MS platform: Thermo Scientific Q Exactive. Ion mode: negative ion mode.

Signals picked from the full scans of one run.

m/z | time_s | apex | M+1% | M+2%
211.001 | 848 | 1.1e5 | - | -
141.070 | 848 | 9.2e4 | - | -
147.012 | 848 | 8.7e4 | - | -
169.087 | 848 | 8.5e4 | - | -
334.880 | 851 | 3.7e5 | 7 | -
140.964 | 851 | 8.0e4 | - | -
106.986 | 851 | 6.5e4 | - | -
118.994 | 851 | 6.3e4 | - | -
91.030 | 853 | 7.4e4 | - | -
96.938 | 856 | 4.9e5 | - | -
76.970 | 856 | 3.2e5 | - | -
352.890 | 859 | 1.8e5 | - | -
532.841 | 859 | 1.4e5 | - | -
76.970 | 862 | 3.0e5 | - | -
354.838 | 862 | 7.8e4 | 29 | -
142.996 | 866 | 3.0e5 | - | -
168.043 | 866 | 1.1e5 | - | -
117.004 | 866 | 5.8e4 | - | -
242.080 | 867 | 2.7e5 | - | -
91.030 | 869 | 8.0e4 | - | -
554.823 | 871 | 7.0e4 | - | -
140.963 | 873 | 9.2e4 | - | -
118.993 | 873 | 6.9e4 | - | -
94.951 | 873 | 6.6e4 | - | -
96.939 | 879 | 3.8e5 | - | -
140.964 | 879 | 8.8e4 | - | -
78.937 | 879 | 7.3e4 | - | -
118.994 | 879 | 6.5e4 | - | -
97.001 | 883 | 3.9e5 | - | -
141.071 | 883 | 8.6e4 | - | -
119.077 | 883 | 6.5e4 | - | -
434.864 | 886 | 1.6e5 | - | -
96.999 | 888 | 3.1e5 | - | -
336.887 | 891 | 2.2e5 | - | -
96.939 | 893 | 3.4e5 | - | -
121.031 | 895 | 2.1e5 | - | -
117.004 | 895 | 6.2e4 | - | -
144.975 | 896 | 1.4e5 | - | -
181.009 | 896 | 1.1e5 | - | -
94.951 | 896 | 7.0e4 | - | -
176.984 | 898 | 1.6e5 | - | -
134.973 | 900 | 7.0e4 | - | -
456.846 | 902 | 1.0e5 | - | -
274.872 | 902 | 3.5e5 | - | -
118.005 | 902 | 1.5e5 | - | -
200.954 | 902 | 8.0e4 | - | -
119.077 | 902 | 6.9e4 | - | -
97.000 | 903 | 3.1e5 | - | -
95.010 | 903 | 6.9e4 | - | -
140.965 | 904 | 7.5e4 | - | -
78.937 | 904 | 5.7e4 | - | -
275.872 | 905 | 5.9e4 | - | -
97.000 | 906 | 3.0e5 | - | -
76.970 | 907 | 3.5e5 | - | -
117.004 | 907 | 5.8e4 | - | -
94.951 | 908 | 6.9e4 | - | -
238.910 | 909 | 8.8e4 | - | -
96.940 | 909 | 2.8e5 | - | -
141.071 | 910 | 8.3e4 | - | -
95.010 | 911 | 6.9e4 | - | -
78.981 | 911 | 6.0e4 | - | -
352.849 | 912 | 6.8e4 | - | -
96.939 | 913 | 2.9e5 | - | -
78.936 | 913 | 5.7e4 | - | -
107.036 | 913 | 9.1e4 | - | -
140.963 | 913 | 8.4e4 | - | -
94.951 | 913 | 6.7e4 | - | -
118.993 | 913 | 6.3e4 | - | -
272.883 | 913 | 1.5e5 | - | -
146.966 | 913 | 1.5e5 | - | -
97.001 | 914 | 2.8e5 | - | -
298.931 | 914 | 9.8e4 | - | -
141.071 | 914 | 7.9e4 | - | -
119.077 | 914 | 5.7e4 | - | -
96.985 | 915 | 7.2e4 | - | -
95.011 | 915 | 6.7e4 | - | -
117.004 | 915 | 6.0e4 | - | -
78.982 | 915 | 5.7e4 | - | -
260.892 | 915 | 7.3e4 | - | -
140.964 | 916 | 7.9e4 | - | -
94.951 | 916 | 6.4e4 | - | -
118.994 | 916 | 6.2e4 | - | -
141.072 | 917 | 6.4e4 | - | -
154.947 | 918 | 6.3e4 | - | -
94.951 | 918 | 7.1e4 | - | -
117.004 | 918 | 6.4e4 | - | -
96.939 | 919 | 2.8e5 | - | -
140.963 | 919 | 8.1e4 | - | -
123.989 | 919 | 1.4e5 | - | -
118.993 | 919 | 6.3e4 | - | -
121.031 | 920 | 1.8e5 | - | -
141.069 | 920 | 6.5e4 | - | -
97.000 | 922 | 2.7e5 | - | -
141.071 | 922 | 7.8e4 | - | -
119.076 | 922 | 6.7e4 | - | -
95.010 | 922 | 6.1e4 | - | -
195.906 | 923 | 1.6e5 | - | -
236.953 | 923 | 8.3e4 | - | -
97.000 | 924 | 2.6e5 | - | -
117.004 | 924 | 6.1e4 | - | -
141.072 | 924 | 6.6e4 | - | -
181.947 | 925 | 1.8e5 | - | -
140.963 | 925 | 7.6e4 | - | -
94.951 | 925 | 7.0e4 | - | -
96.977 | 926 | 2.5e5 | - | -
95.011 | 926 | 6.6e4 | - | -
192.911 | 927 | 5.7e4 | - | -
97.001 | 927 | 2.2e5 | - | -
121.031 | 927 | 1.8e5 | - | -
118.993 | 928 | 6.7e4 | - | -
97.000 | 929 | 2.7e5 | - | -
141.070 | 929 | 7.6e4 | - | -
119.076 | 929 | 6.8e4 | - | -
95.010 | 929 | 6.4e4 | - | -
235.953 | 930 | 1.1e5 | - | -
252.924 | 934 | 1.7e5 | - | -
234.914 | 936 | 9.7e4 | - | -
97.000 | 938 | 2.9e5 | - | -
276.895 | 938 | 7.4e4 | - | -
96.938 | 939 | 2.4e5 | - | -
96.939 | 940 | 3.0e5 | - | -
140.963 | 941 | 6.8e4 | - | -
118.994 | 941 | 6.4e4 | - | -
94.951 | 941 | 6.2e4 | - | -
78.936 | 941 | 5.8e4 | - | -
97.000 | 941 | 3.0e5 | - | -
96.938 | 941 | 2.5e5 | - | -
141.070 | 941 | 6.5e4 | - | -
119.076 | 941 | 6.2e4 | - | -
78.981 | 941 | 5.7e4 | - | -
111.009 | 943 | 1.1e5 | - | -
96.939 | 943 | 2.9e5 | - | -
140.964 | 943 | 6.1e4 | - | -
356.861 | 944 | 9.1e4 | - | -
141.071 | 944 | 6.7e4 | - | -
119.077 | 944 | 6.4e4 | - | -
97.000 | 945 | 3.2e5 | - | -
138.020 | 946 | 2.4e5 | - | -
96.938 | 947 | 3.7e5 | - | -
97.000 | 948 | 3.3e5 | - | -
192.023 | 949 | 9.0e4 | - | -
78.982 | 949 | 7.4e4 | - | -
119.077 | 949 | 6.2e4 | - | -
454.838 | 950 | 1.0e5 | - | -
97.000 | 951 | 3.4e5 | - | -
88.988 | 951 | 2.1e5 | - | -
98.967 | 952 | 5.9e4 | - | -
194.937 | 953 | 1.5e5 | - | -
294.872 | 953 | 7.2e4 | - | -
138.020 | 953 | 2.2e5 | - | -
198.893 | 953 | 9.5e4 | - | -
354.838 | 953 | 7.5e4 | - | -
136.892 | 954 | 7.1e4 | - | -
234.976 | 954 | 6.4e4 | - | -
96.939 | 954 | 4.1e5 | - | -
126.905 | 955 | 2.4e5 | - | -
141.071 | 955 | 6.6e4 | - | -
98.974 | 955 | 3.7e5 | - | -
194.900 | 956 | 1.6e5 | - | -
97.000 | 956 | 4.3e5 | - | -
96.939 | 958 | 4.4e5 | - | -
97.001 | 958 | 4.1e5 | - | -
98.974 | 958 | 3.8e5 | - | -
78.937 | 958 | 8.6e4 | - | -
118.994 | 958 | 6.7e4 | - | -
138.020 | 959 | 2.2e5 | - | -
510.859 | 959 | 1.8e5 | - | -
97.000 | 959 | 4.4e5 | - | -
78.981 | 960 | 8.9e4 | - | -
119.076 | 960 | 6.7e4 | - | -
158.925 | 960 | 9.5e4 | - | -
96.939 | 961 | 4.5e5 | - | -
78.936 | 961 | 9.0e4 | - | -
140.963 | 961 | 6.3e4 | - | -
534.804 | 961 | 9.0e4 | - | -
632.781 | 961 | 7.1e4 | - | -
97.000 | 961 | 4.4e5 | - | -
98.974 | 961 | 4.1e5 | - | -
78.982 | 962 | 8.3e4 | - | -
96.939 | 963 | 4.6e5 | - | -
101.024 | 963 | 3.7e5 | - | -
117.004 | 963 | 5.7e4 | - | -
202.026 | 964 | 5.7e4 | - | -
97.000 | 964 | 4.5e5 | - | -
100.004 | 964 | 1.8e5 | - | -
98.974 | 965 | 4.1e5 | - | -
98.967 | 966 | 7.3e4 | - | -
196.950 | 967 | 6.2e4 | - | -
141.070 | 967 | 6.2e4 | - | -
96.940 | 967 | 3.4e5 | - | -
138.020 | 967 | 2.2e5 | - | -
119.078 | 967 | 6.1e4 | - | -
116.044 | 967 | 6.0e4 | - | -
390.900 | 968 | 3.1e5 | - | -
432.856 | 968 | 1.3e5 | - | -
118.993 | 968 | 7.0e4 | - | -
630.818 | 968 | 7.0e4 | - | -
78.981 | 968 | 8.3e4 | - | -
76.970 | 969 | 2.5e5 | - | -
159.015 | 969 | 5.7e4 | - | -
98.974 | 969 | 3.8e5 | - | -
608.836 | 969 | 7.5e4 | - | -
117.004 | 969 | 5.7e4 | - | -
96.939 | 970 | 4.5e5 | - | -
512.822 | 970 | 1.3e5 | - | -
488.877 | 970 | 9.4e4 | - | -
78.936 | 970 | 8.8e4 | - | -
118.993 | 970 | 6.8e4 | - | -
97.000 | 970 | 4.6e5 | - | -
610.800 | 970 | 6.9e4 | - | -
78.982 | 971 | 7.7e4 | - | -
78.937 | 971 | 8.8e4 | - | -
96.939 | 972 | 4.5e5 | - | -
97.000 | 972 | 4.4e5 | - | -
98.974 | 972 | 3.8e5 | - | -
151.061 | 973 | 1.1e5 | - | -
97.000 | 974 | 4.4e5 | - | -
414.846 | 974 | 9.5e4 | - | -
96.999 | 974 | 3.4e5 | - | -
334.880 | 975 | 3.8e5 | - | -
394.846 | 975 | 1.0e5 | - | -
96.939 | 975 | 4.3e5 | - | -
352.890 | 978 | 2.0e5 | - | -
117.004 | 978 | 5.7e4 | - | -
138.020 | 978 | 2.3e5 | - | -
96.940 | 979 | 3.5e5 | - | -
97.000 | 979 | 3.9e5 | - | -
98.974 | 979 | 3.5e5 | - | -
236.903 | 980 | 1.9e5 | - | -
78.936 | 980 | 7.6e4 | - | -
138.020 | 981 | 2.3e5 | - | -
142.996 | 981 | 2.1e5 | - | -
314.880 | 981 | 2.2e5 | - | -
118.992 | 982 | 6.1e4 | - | -
332.890 | 982 | 6.0e4 | - | -
96.938 | 983 | 2.8e5 | - | -
272.924 | 984 | 8.5e4 | - | -
255.913 | 984 | 5.8e4 | - | -
101.024 | 984 | 3.4e5 | - | -
157.006 | 985 | 9.7e4 | - | -
156.998 | 985 | 2.4e5 | - | -
195.906 | 985 | 9.3e4 | - | -
272.883 | 987 | 9.0e4 | - | -
428.856 | 987 | 7.1e4 | - | -
450.838 | 987 | 6.7e4 | - | -
97.000 | 987 | 3.8e5 | - | -
126.905 | 988 | 2.3e5 | - | -
352.861 | 988 | 9.0e4 | - | -
235.953 | 988 | 7.5e4 | - | -
156.927 | 988 | 5.7e4 | - | -
330.879 | 989 | 1.8e5 | - | -
94.952 | 989 | 6.9e4 | - | -
95.011 | 989 | 6.8e4 | - | -
96.939 | 990 | 3.2e5 | - | -
197.921 | 990 | 6.6e4 | - | -
101.024 | 990 | 4.1e5 | - | -
118.993 | 990 | 7.3e4 | - | -
368.835 | 990 | 7.0e4 | - | -
140.963 | 990 | 6.5e4 | - | -
83.025 | 990 | 2.9e5 | - | -
91.030 | 990 | 6.3e4 | - | -
95.010 | 990 | 6.3e4 | - | -
156.927 | 991 | 1.8e5 | - | -
138.020 | 992 | 2.7e5 | - | -
97.001 | 993 | 2.9e5 | - | -
78.981 | 993 | 5.9e4 | - | -
157.055 | 993 | 2.9e5 | - | -
95.980 | 993 | 3.8e5 | - | -
157.051 | 993 | 1.1e5 | - | -
91.030 | 993 | 1.1e5 | - | -
156.927 | 994 | 3.5e5 | - | -
96.939 | 994 | 3.0e5 | - | -
142.975 | 994 | 2.2e5 | - | -
272.837 | 994 | 6.7e4 | - | -
78.936 | 994 | 5.9e4 | - | -
161.945 | 994 | 9.4e4 | - | -
194.937 | 994 | 1.3e5 | - | -
144.975 | 994 | 1.2e5 | - | -
116.960 | 995 | 4.4e5 | - | -
76.970 | 995 | 3.4e5 | - | -
96.977 | 995 | 2.7e5 | - | -
134.926 | 995 | 1.3e5 | - | -
95.986 | 995 | 1.0e5 | - | -
117.004 | 995 | 6.0e4 | - | -
258.926 | 995 | 5.9e4 | - | -
129.056 | 995 | 3.3e5 | - | -
141.072 | 995 | 1.4e5 | - | -
91.030 | 995 | 8.0e4 | - | -
234.901 | 995 | 5.9e4 | - | -
139.976 | 995 | 1.3e5 | - | -
150.947 | 995 | 6.3e4 | - | -
236.861 | 995 | 3.5e5 | - | -
196.926 | 995 | 3.3e5 | - | -
97.000 | 995 | 2.7e5 | - | -
230.913 | 995 | 1.9e5 | - | -
159.973 | 995 | 1.0e5 | - | -
238.859 | 995 | 8.2e4 | - | -
195.950 | 995 | 6.4e4 | - | -
270.935 | 995 | 6.3e4 | - | -
252.892 | 996 | 1.6e5 | - | -
216.994 | 996 | 1.0e5 | - | -
95.010 | 996 | 6.9e4 | - | -
135.051 | 996 | 1.4e5 | - | -
119.077 | 996 | 6.8e4 | - | -
296.901 | 996 | 6.5e4 | - | -
155.064 | 996 | 6.1e4 | - | -
256.947 | 996 | 3.9e5 | - | -
87.009 | 996 | 3.8e5 | - | -
159.992 | 996 | 2.2e5 | - | -
196.945 | 996 | 2.1e5 | - | -
290.934 | 996 | 1.3e5 | - | -
107.036 | 996 | 1.1e5 | - | -
91.030 | 996 | 1.1e5 | - | -
296.882 | 996 | 1.0e5 | - | -
134.943 | 996 | 6.3e4 | - | -
144.975 | 997 | 3.3e5 | - | -
212.957 | 997 | 2.9e5 | - | -
160.968 | 997 | 1.9e5 | - | -
256.863 | 997 | 9.7e4 | - | -
121.039 | 997 | 9.2e4 | - | -
158.995 | 997 | 5.0e5 | - | -
174.918 | 997 | 6.2e4 | - | -
156.001 | 997 | 4.3e5 | - | -
96.940 | 997 | 2.2e5 | - | -
132.946 | 997 | 1.8e5 | - | -
157.986 | 997 | 9.7e4 | - | -
180.041 | 997 | 8.0e4 | - | -
318.864 | 998 | 1.3e5 | - | -
276.853 | 998 | 8.3e4 | - | -
139.995 | 998 | 6.8e4 | - | -
412.883 | 998 | 6.2e4 | - | -
100.004 | 998 | 1.9e5 | - | -
222.885 | 998 | 1.1e5 | - | -
320.843 | 998 | 6.8e4 | - | -
112.040 | 998 | 6.8e4 | - | -
211.134 | 998 | 6.3e4 | - | -
142.975 | 998 | 3.6e5 | - | -
156.005 | 998 | 1.8e5 | - | -
103.040 | 998 | 1.7e5 | - | -
171.103 | 998 | 1.5e5 | - | -
143.970 | 998 | 1.3e5 | - | -
374.926 | 998 | 1.1e5 | - | -
238.916 | 998 | 1.0e5 | - | -
160.993 | 998 | 5.8e4 | - | -
280.908 | 999 | 1.8e5 | - | -
194.908 | 999 | 9.0e4 | - | -
304.869 | 999 | 8.6e4 | - | -
198.962 | 999 | 7.5e4 | - | -
99.020 | 999 | 5.8e4 | - | -
314.905 | 999 | 4.5e5 | - | -
98.025 | 999 | 1.9e5 | - | -
240.890 | 999 | 1.6e5 | - | -
272.895 | 999 | 1.2e5 | - | -
158.944 | 999 | 8.0e4 | - | -
378.885 | 999 | 7.4e4 | - | -
260.879 | 999 | 2.3e5 | - | -
117.056 | 999 | 1.0e5 | - | -
139.000 | 999 | 6.1e4 | - | -
159.009 | 999 | 6.1e4 | - | -
172.929 | 999 | 5.7e4 | - | -
134.973 | 1000 | 3.2e5 | - | -
144.024 | 1000 | 9.5e4 | - | -
282.887 | 1000 | 8.9e4 | - | -
206.911 | 1000 | 8.8e4 | - | -
280.882 | 1000 | 8.4e4 | - | -
302.890 | 1000 | 4.1e5 | - | -
214.939 | 1000 | 3.4e5 | - | -
280.927 | 1000 | 1.6e5 | - | -
266.913 | 1000 | 1.4e5 | - | -
151.040 | 1000 | 1.3e5 | - | -
336.887 | 1000 | 1.0e5 | - | -
242.971 | 1000 | 9.1e4 | - | -
126.056 | 1000 | 7.4e4 | - | -
337.974 | 1000 | 6.0e4 | - | -
254.932 | 1000 | 6.0e4 | - | -
396.909 | 1000 | 1.6e5 | - | -
120.035 | 1000 | 1.1e5 | - | -
342.882 | 1000 | 1.0e5 | - | -
296.958 | 1000 | 9.2e4 | - | -
348.916 | 1000 | 8.6e4 | - | -
338.866 | 1000 | 7.7e4 | - | -
372.877 | 1000 | 7.7e4 | - | -
254.961 | 1000 | 6.7e4 | - | -
126.905 | 1001 | 3.8e5 | - | -
318.921 | 1001 | 3.8e5 | - | -
180.952 | 1001 | 3.4e5 | - | -
256.921 | 1001 | 2.9e5 | - | -
322.892 | 1001 | 1.7e5 | - | -
362.911 | 1001 | 1.6e5 | - | -
151.061 | 1001 | 1.4e5 | - | -
131.071 | 1001 | 1.3e5 | - | -
326.851 | 1001 | 1.3e5 | - | -
386.872 | 1001 | 1.1e5 | - | -
444.914 | 1001 | 1.0e5 | - | -
238.910 | 1001 | 9.4e4 | - | -
127.040 | 1001 | 7.8e4 | - | -
338.950 | 1001 | 7.2e4 | - | -
350.870 | 1001 | 7.2e4 | - | -
312.916 | 1001 | 6.8e4 | - | -
420.870 | 1001 | 6.7e4 | - | -
